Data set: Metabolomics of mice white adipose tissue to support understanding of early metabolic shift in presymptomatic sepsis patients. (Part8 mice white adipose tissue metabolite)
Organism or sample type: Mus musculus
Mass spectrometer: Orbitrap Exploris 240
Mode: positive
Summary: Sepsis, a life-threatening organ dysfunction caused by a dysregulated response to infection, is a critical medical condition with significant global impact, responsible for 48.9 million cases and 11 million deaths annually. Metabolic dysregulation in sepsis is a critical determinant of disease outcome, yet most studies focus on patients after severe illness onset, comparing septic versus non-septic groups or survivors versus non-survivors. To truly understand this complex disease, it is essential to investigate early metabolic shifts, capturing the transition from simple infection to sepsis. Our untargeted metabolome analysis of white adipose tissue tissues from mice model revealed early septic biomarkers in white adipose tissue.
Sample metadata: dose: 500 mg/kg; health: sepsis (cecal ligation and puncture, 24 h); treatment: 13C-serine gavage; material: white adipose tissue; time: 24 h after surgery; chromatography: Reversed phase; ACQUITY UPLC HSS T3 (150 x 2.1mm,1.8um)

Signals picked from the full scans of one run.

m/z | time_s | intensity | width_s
620.291 | 477 | 8.4e5 | 3
88.112 | 477 | 1.3e5 | 51
283.190 | 478 | 2.1e5 | 5
361.327 | 478 | 6.7e5 | 18
396.274 | 478 | 3.6e5 | 3
311.185 | 478 | 2.7e5 | 3
317.172 | 478 | 2.3e5 | 4
163.075 | 478 | 1.8e5 | 4
179.107 | 478 | 1.7e5 | 9
183.174 | 478 | 1.6e5 | 35
71.086 | 478 | 1.3e5 | 7
121.101 | 478 | 1.3e5 | 5
81.070 | 479 | 1.4e6 | 3
139.148 | 479 | 1.3e6 | 3
97.101 | 479 | 6.7e5 | 3
309.204 | 479 | 5.5e5 | 5
277.179 | 479 | 4.0e5 | 4
187.148 | 479 | 3.5e5 | 3
217.143 | 479 | 2.0e5 | 10
207.174 | 479 | 1.9e5 | 32
128.071 | 479 | 1.4e5 | 51
221.117 | 479 | 1.4e5 | 3
281.247 | 479 | 1.4e5 | 52
249.185 | 480 | 6.2e5 | 6
427.317 | 480 | 4.0e5 | 3
223.169 | 480 | 3.0e5 | 24
205.159 | 480 | 2.9e5 | 5
382.296 | 480 | 1.9e5 | 5
153.091 | 480 | 1.6e5 | 40
213.149 | 480 | 4.0e5 | 6
340.348 | 480 | 2.9e5 | 20
277.201 | 480 | 1.8e5 | 3
227.127 | 480 | 1.4e5 | 12
278.888 | 480 | 1.4e5 | 48
209.154 | 481 | 1.3e6 | 3
225.196 | 481 | 1.3e6 | 3
285.206 | 481 | 2.7e5 | 5
307.188 | 481 | 2.7e5 | 3
241.143 | 481 | 2.2e5 | 4
139.112 | 481 | 1.6e5 | 6
299.062 | 482 | 6.1e5 | 8
295.190 | 482 | 5.6e5 | 3
490.265 | 482 | 3.0e5 | 3
297.242 | 482 | 2.9e5 | 5
198.185 | 482 | 8.1e5 | 3
269.173 | 482 | 5.7e5 | 7
313.077 | 482 | 4.1e5 | 7
500.380 | 482 | 3.5e5 | 6
267.195 | 482 | 2.6e5 | 12
369.384 | 482 | 2.4e5 | 20
213.185 | 482 | 2.3e5 | 18
297.046 | 482 | 1.8e5 | 9
269.211 | 483 | 2.5e5 | 8
287.233 | 483 | 2.0e5 | 3
333.300 | 483 | 1.4e5 | 45
288.290 | 484 | 8.7e5 | 7
227.201 | 484 | 5.8e5 | 4
376.298 | 484 | 5.3e5 | 19
384.275 | 484 | 3.3e5 | 5
210.185 | 484 | 2.7e5 | 4
685.436 | 484 | 1.4e5 | 50
446.254 | 485 | 1.2e6 | 3
302.269 | 485 | 1.2e6 | 3
437.193 | 485 | 1.1e6 | 3
119.086 | 485 | 1.0e6 | 3
460.270 | 485 | 5.4e5 | 3
281.138 | 485 | 5.1e5 | 3
184.170 | 485 | 4.0e5 | 3
488.301 | 485 | 4.0e5 | 3
548.322 | 485 | 3.4e5 | 3
319.175 | 485 | 3.1e5 | 3
115.112 | 485 | 2.6e5 | 5
511.280 | 485 | 2.3e5 | 3
264.873 | 485 | 2.2e5 | 60
251.173 | 485 | 2.2e5 | 3
267.925 | 485 | 1.8e5 | 51
217.106 | 485 | 1.6e5 | 56
173.153 | 486 | 4.0e5 | 5
271.188 | 486 | 3.7e5 | 3
115.039 | 486 | 1.5e5 | 7
355.070 | 486 | 1.4e5 | 3
117.091 | 486 | 1.4e5 | 44
83.060 | 486 | 1.4e5 | 49
254.211 | 486 | 4.5e5 | 3
381.298 | 486 | 4.3e5 | 60
219.138 | 486 | 3.7e5 | 4
272.222 | 486 | 3.4e5 | 3
353.266 | 486 | 2.9e5 | 59
288.225 | 486 | 1.8e5 | 55
267.157 | 486 | 1.6e5 | 6
169.122 | 486 | 1.4e5 | 23
214.253 | 487 | 9.7e5 | 4
230.248 | 487 | 7.5e5 | 3
225.128 | 488 | 4.6e5 | 3
193.159 | 488 | 2.7e5 | 5
283.188 | 488 | 2.5e5 | 3
175.148 | 488 | 1.4e5 | 6
251.163 | 488 | 1.3e5 | 10
129.055 | 488 | 7.9e5 | 3
189.112 | 488 | 7.6e5 | 3
430.347 | 488 | 6.9e5 | 3
253.180 | 488 | 4.9e5 | 6
143.070 | 488 | 4.1e5 | 3
200.237 | 488 | 3.4e5 | 3
706.328 | 488 | 3.3e5 | 3
331.217 | 488 | 3.3e5 | 3
111.044 | 488 | 3.1e5 | 3
357.049 | 488 | 3.0e5 | 3
318.067 | 488 | 2.6e5 | 3
377.300 | 488 | 2.5e5 | 6
87.077 | 488 | 2.4e5 | 25
226.217 | 488 | 1.7e5 | 3
447.346 | 488 | 1.5e5 | 51
249.146 | 489 | 7.6e5 | 3
135.117 | 489 | 3.5e5 | 3
177.127 | 489 | 3.1e5 | 5
253.141 | 489 | 3.1e5 | 4
153.127 | 489 | 3.0e5 | 4
149.132 | 489 | 2.3e5 | 3
244.191 | 489 | 1.8e5 | 5
221.117 | 490 | 1.4e6 | 3
278.209 | 490 | 1.3e6 | 3
290.269 | 490 | 1.2e6 | 3
277.180 | 490 | 1.1e6 | 3
191.143 | 490 | 7.7e5 | 3
310.235 | 490 | 6.3e5 | 3
294.206 | 490 | 4.4e5 | 3
219.174 | 490 | 2.8e5 | 11
239.201 | 490 | 2.7e5 | 5
149.060 | 490 | 2.5e5 | 3
222.113 | 490 | 1.7e5 | 55
272.258 | 490 | 1.3e5 | 5
387.193 | 491 | 4.1e5 | 3
182.009 | 491 | 2.4e5 | 3
168.919 | 492 | 1.3e5 | 35
252.172 | 493 | 2.7e5 | 3
438.262 | 493 | 2.7e5 | 3
347.125 | 494 | 1.2e6 | 5
311.128 | 494 | 4.8e5 | 3
223.075 | 494 | 3.6e5 | 3
344.243 | 494 | 2.5e5 | 3
356.186 | 494 | 2.4e5 | 5
358.222 | 494 | 2.0e5 | 3
327.216 | 494 | 2.0e5 | 3
363.099 | 494 | 1.9e5 | 5
230.248 | 494 | 5.9e5 | 4
177.055 | 495 | 6.4e5 | 3
237.079 | 495 | 4.9e5 | 5
163.039 | 495 | 4.5e5 | 5
129.127 | 495 | 3.3e5 | 3
217.143 | 495 | 2.2e5 | 6
102.128 | 495 | 1.5e5 | 53
239.162 | 495 | 9.3e5 | 4
667.414 | 495 | 6.6e5 | 3
263.082 | 495 | 4.8e5 | 3
217.162 | 495 | 2.0e5 | 7
683.294 | 495 | 1.8e5 | 53
90.091 | 495 | 1.4e5 | 55
371.315 | 495 | 1.3e5 | 44
601.374 | 496 | 1.2e6 | 4
111.117 | 496 | 1.0e6 | 5
304.300 | 496 | 8.6e5 | 3
229.143 | 496 | 6.3e5 | 3
498.259 | 496 | 4.2e5 | 3
343.209 | 496 | 2.4e5 | 3
342.170 | 496 | 2.2e5 | 3
174.128 | 496 | 2.0e5 | 57
173.078 | 496 | 1.8e5 | 53
113.096 | 496 | 1.4e5 | 18
491.309 | 497 | 1.4e6 | 3
469.296 | 497 | 1.2e6 | 3
299.078 | 497 | 1.1e6 | 3
466.293 | 497 | 8.1e5 | 3
281.051 | 497 | 5.9e5 | 3
225.043 | 497 | 5.3e5 | 3
353.049 | 497 | 4.7e5 | 3
300.061 | 497 | 4.5e5 | 3
346.135 | 497 | 4.3e5 | 3
428.891 | 497 | 3.0e5 | 3
698.263 | 497 | 2.4e5 | 56
183.078 | 497 | 1.6e5 | 51
91.054 | 497 | 1.4e5 | 32
268.227 | 497 | 6.6e5 | 4
744.453 | 497 | 6.1e5 | 3
788.480 | 497 | 5.0e5 | 3
288.253 | 497 | 5.0e5 | 3
430.888 | 497 | 5.0e5 | 3
832.505 | 497 | 3.9e5 | 3
432.885 | 497 | 3.7e5 | 3
447.785 | 497 | 3.4e5 | 3
290.209 | 497 | 2.7e5 | 3
452.870 | 497 | 2.3e5 | 3
100.112 | 497 | 1.5e5 | 51
116.071 | 497 | 1.3e5 | 13
424.246 | 498 | 4.7e5 | 3
612.375 | 498 | 3.3e5 | 3
243.195 | 498 | 2.1e5 | 12
337.271 | 499 | 3.1e5 | 13
325.201 | 499 | 5.2e5 | 4
689.427 | 499 | 4.4e5 | 4
567.364 | 499 | 3.1e5 | 3
167.143 | 499 | 3.1e5 | 3
711.440 | 499 | 2.8e5 | 5
733.453 | 499 | 1.4e5 | 3
645.401 | 500 | 1.3e6 | 4
667.414 | 500 | 8.3e5 | 4
185.154 | 500 | 4.7e5 | 3
279.195 | 500 | 2.2e5 | 3
267.157 | 500 | 2.2e5 | 3
149.132 | 500 | 1.8e5 | 3
209.190 | 501 | 1.3e6 | 3
249.183 | 501 | 1.1e6 | 4
191.179 | 501 | 1.1e6 | 3
135.117 | 501 | 5.2e5 | 4
153.127 | 501 | 4.4e5 | 3
236.907 | 501 | 3.0e5 | 76
265.157 | 501 | 1.8e5 | 3
121.101 | 501 | 1.7e5 | 18
97.065 | 501 | 1.4e5 | 40
310.201 | 501 | 6.4e5 | 3
237.185 | 501 | 3.2e5 | 7
315.157 | 501 | 3.1e5 | 3
294.206 | 502 | 1.1e6 | 3
221.117 | 502 | 5.2e5 | 3
920.558 | 502 | 4.6e5 | 3
277.180 | 502 | 3.0e5 | 5
307.248 | 502 | 2.8e5 | 5
460.781 | 502 | 2.6e5 | 5
964.585 | 502 | 2.6e5 | 3
438.770 | 502 | 2.1e5 | 3
119.959 | 502 | 1.5e5 | 51
175.096 | 503 | 7.8e5 | 3
876.531 | 503 | 7.7e5 | 3
297.204 | 503 | 5.7e5 | 62
101.023 | 503 | 4.3e5 | 5
269.173 | 503 | 3.6e5 | 4
119.034 | 503 | 3.5e5 | 3
392.243 | 503 | 2.5e5 | 3
157.086 | 503 | 2.1e5 | 6
403.256 | 503 | 5.9e5 | 3
211.169 | 503 | 4.5e5 | 11
436.269 | 503 | 3.9e5 | 3
416.756 | 503 | 2.8e5 | 3
115.039 | 503 | 2.2e5 | 5
568.348 | 504 | 1.3e6 | 3
524.322 | 504 | 9.4e5 | 3
440.277 | 504 | 7.0e5 | 3
560.335 | 504 | 1.4e5 | 3
244.264 | 504 | 1.3e5 | 3
682.290 | 505 | 5.5e5 | 59
367.257 | 505 | 4.8e5 | 3
466.293 | 505 | 1.5e5 | 3
478.293 | 505 | 9.5e5 | 3
510.320 | 505 | 2.2e5 | 3
330.227 | 506 | 3.4e5 | 3
86.060 | 506 | 2.5e5 | 4
296.222 | 506 | 2.0e5 | 3
216.196 | 506 | 1.7e5 | 3
115.039 | 506 | 1.4e5 | 9
104.071 | 506 | 1.3e5 | 3
183.102 | 507 | 5.2e5 | 4
476.277 | 507 | 5.0e5 | 3
256.191 | 507 | 4.6e5 | 3
165.091 | 507 | 2.6e5 | 4
121.065 | 507 | 1.6e5 | 3
310.201 | 507 | 7.8e5 | 3
368.301 | 507 | 4.0e5 | 4
265.180 | 507 | 2.1e5 | 5
315.157 | 507 | 1.9e5 | 3
205.159 | 507 | 1.6e5 | 3
133.086 | 507 | 1.4e5 | 50
189.073 | 508 | 1.3e6 | 75
198.185 | 508 | 5.1e5 | 4
226.141 | 508 | 1.4e5 | 44
301.248 | 509 | 7.0e5 | 3
253.143 | 509 | 3.9e5 | 4
289.194 | 509 | 2.5e5 | 3
468.309 | 509 | 2.4e5 | 5
307.248 | 509 | 2.1e5 | 3
450.771 | 509 | 1.5e5 | 7
291.196 | 509 | 1.1e6 | 3
331.188 | 509 | 8.8e5 | 3
165.055 | 509 | 4.2e5 | 4
197.081 | 509 | 3.0e5 | 4
175.148 | 509 | 1.6e5 | 6
240.232 | 510 | 8.3e5 | 3
186.185 | 511 | 2.8e5 | 4
293.175 | 511 | 1.7e5 | 3
279.195 | 511 | 1.6e5 | 5
280.248 | 511 | 7.8e5 | 3
263.222 | 511 | 4.6e5 | 4
392.086 | 511 | 3.4e5 | 3
375.060 | 511 | 2.7e5 | 3
512.335 | 511 | 2.0e5 | 3
221.117 | 512 | 1.2e6 | 4
238.144 | 512 | 5.8e5 | 3
357.049 | 512 | 4.6e5 | 3
294.206 | 512 | 4.1e5 | 3
320.243 | 512 | 3.6e5 | 6
315.135 | 512 | 3.3e5 | 3
175.112 | 512 | 1.3e5 | 3
478.322 | 513 | 2.4e5 | 4
703.508 | 513 | 1.4e5 | 18
367.245 | 513 | 1.4e5 | 5
313.237 | 513 | 1.4e5 | 9
230.211 | 513 | 3.6e5 | 5
253.215 | 514 | 2.0e5 | 13
594.396 | 514 | 1.5e5 | 3
167.091 | 517 | 2.2e5 | 57
241.216 | 517 | 1.8e5 | 21
315.093 | 517 | 1.7e5 | 3
235.169 | 517 | 1.2e6 | 3
256.300 | 517 | 8.0e5 | 5
213.185 | 518 | 1.6e5 | 24
304.175 | 518 | 1.5e5 | 53
115.039 | 519 | 6.1e5 | 4
279.195 | 519 | 1.7e5 | 3
247.167 | 519 | 1.7e5 | 4
255.123 | 520 | 1.4e5 | 3
233.190 | 520 | 1.3e5 | 7
267.157 | 521 | 8.3e5 | 4
189.112 | 521 | 6.5e5 | 4
129.055 | 521 | 6.3e5 | 4
87.044 | 521 | 5.9e5 | 4
101.060 | 521 | 3.3e5 | 5
316.321 | 521 | 2.2e5 | 3
424.282 | 521 | 4.4e5 | 3
297.242 | 522 | 4.6e5 | 4
332.279 | 522 | 4.6e5 | 3
279.232 | 522 | 4.4e5 | 3
337.235 | 522 | 4.2e5 | 3
315.253 | 522 | 3.9e5 | 3
382.296 | 522 | 4.1e5 | 4
337.246 | 522 | 1.6e5 | 6
344.228 | 522 | 1.5e5 | 55
251.186 | 522 | 1.3e5 | 39
163.148 | 522 | 1.3e5 | 5
315.264 | 523 | 9.0e5 | 5
181.159 | 523 | 1.8e5 | 5
490.293 | 524 | 3.2e5 | 3
219.174 | 524 | 2.9e5 | 10
186.185 | 524 | 2.0e5 | 3
221.190 | 524 | 1.4e5 | 6
87.084 | 525 | 2.4e5 | 9
288.253 | 525 | 1.5e5 | 5
212.201 | 526 | 5.4e5 | 3
279.204 | 526 | 3.6e5 | 3
163.075 | 526 | 3.2e5 | 4
466.293 | 526 | 3.1e5 | 5
155.047 | 526 | 2.0e5 | 3
87.077 | 526 | 2.0e5 | 8
267.172 | 526 | 4.7e5 | 3
177.127 | 526 | 3.1e5 | 5
332.292 | 526 | 1.5e5 | 5
359.315 | 527 | 3.0e5 | 30
275.222 | 527 | 2.2e5 | 58
678.338 | 527 | 1.7e5 | 3
116.071 | 527 | 1.3e5 | 26
503.290 | 528 | 4.6e5 | 5
269.211 | 528 | 2.5e5 | 6
603.215 | 528 | 1.7e5 | 5
444.362 | 529 | 1.4e6 | 5
863.586 | 529 | 1.3e6 | 4
412.336 | 529 | 1.3e6 | 3
93.853 | 529 | 1.2e6 | 3
91.849 | 529 | 9.8e5 | 3
657.427 | 529 | 9.7e5 | 3
513.244 | 529 | 9.3e5 | 4
413.320 | 529 | 8.8e5 | 4
824.624 | 529 | 8.5e5 | 5
93.739 | 529 | 6.8e5 | 3
843.768 | 529 | 6.7e5 | 3
107.588 | 529 | 6.3e5 | 3
868.656 | 529 | 5.6e5 | 4
431.319 | 529 | 5.1e5 | 3
846.609 | 529 | 5.0e5 | 3
839.640 | 529 | 4.9e5 | 3
878.547 | 529 | 4.8e5 | 3
613.169 | 529 | 4.6e5 | 4
427.327 | 529 | 4.2e5 | 3
509.390 | 529 | 3.4e5 | 3
210.668 | 529 | 3.3e5 | 3
341.278 | 529 | 2.8e5 | 3
635.151 | 529 | 2.8e5 | 4
107.586 | 529 | 2.8e5 | 4
428.333 | 529 | 2.5e5 | 3
426.322 | 529 | 2.3e5 | 3
93.628 | 530 | 1.1e6 | 3
213.149 | 530 | 1.0e6 | 5
316.321 | 530 | 8.8e5 | 3
451.276 | 530 | 8.8e5 | 5
581.232 | 530 | 7.5e5 | 4
474.354 | 530 | 5.3e5 | 4
497.272 | 530 | 5.0e5 | 4
457.358 | 530 | 4.7e5 | 5
840.644 | 530 | 4.2e5 | 3
394.303 | 530 | 4.1e5 | 3
499.264 | 530 | 3.4e5 | 3
283.175 | 530 | 2.9e5 | 5
684.889 | 530 | 2.6e5 | 3
